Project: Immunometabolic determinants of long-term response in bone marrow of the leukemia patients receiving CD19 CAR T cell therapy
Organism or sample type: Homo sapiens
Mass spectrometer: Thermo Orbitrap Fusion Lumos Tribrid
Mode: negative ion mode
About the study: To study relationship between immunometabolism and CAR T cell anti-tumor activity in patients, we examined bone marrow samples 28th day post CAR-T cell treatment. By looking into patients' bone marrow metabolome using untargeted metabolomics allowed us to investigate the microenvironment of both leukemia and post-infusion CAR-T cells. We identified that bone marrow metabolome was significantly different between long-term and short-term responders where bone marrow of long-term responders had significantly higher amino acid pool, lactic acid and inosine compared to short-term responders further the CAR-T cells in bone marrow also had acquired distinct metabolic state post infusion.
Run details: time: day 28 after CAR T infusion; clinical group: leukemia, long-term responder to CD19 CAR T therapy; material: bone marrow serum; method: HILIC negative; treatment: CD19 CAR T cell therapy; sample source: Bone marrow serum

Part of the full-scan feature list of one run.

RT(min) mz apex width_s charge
7.56 201.0200 1.3e5 6 -
7.56 303.0340 1.3e5 6 -
7.56 266.0621 1.2e5 4 -
7.56 352.2130 9.3e4 6 1
7.56 282.1194 9.2e4 4 -
7.56 237.0616 7.6e4 13 -
7.56 120.0165 7.5e4 23 -
7.56 101.0020 7.3e4 28 -
7.56 375.1790 6.9e4 5 -
7.57 323.0445 2.0e5 4 -
7.57 222.0303 1.7e5 8 -
7.57 129.0193 1.4e5 5 -
7.58 105.0193 1.7e5 4 -
7.59 265.0780 1.1e6 2 -
7.59 389.0355 8.7e5 3 1
7.59 287.0601 7.4e5 2 -
7.59 120.0382 5.1e5 2 -
7.59 391.0452 4.7e5 2 -
7.59 102.0276 4.3e5 2 -
7.59 143.0261 3.9e5 2 -
7.59 473.0483 2.9e5 2 -
7.59 555.0516 1.6e5 2 -
7.59 242.0519 8.0e4 13 -
7.60 73.0294 7.8e5 23 -
7.60 215.0327 5.1e5 22 1
7.60 187.0724 1.6e5 3 -
7.60 283.0349 1.4e5 2 -
7.60 199.0224 1.4e5 3 -
7.60 99.0087 1.2e5 17 -
7.61 87.0087 6.2e5 26 -
7.61 221.0044 4.8e5 3 -
7.61 101.0244 4.2e5 14 -
7.61 303.0076 3.3e5 3 -
7.61 385.0107 2.1e5 2 -
7.61 467.0138 1.3e5 2 -
7.61 139.0015 8.0e4 3 -
7.61 549.0171 6.9e4 2 -
7.62 127.0012 4.0e5 12 -
7.62 323.0445 2.7e5 6 1
7.62 129.0193 1.8e5 10 -
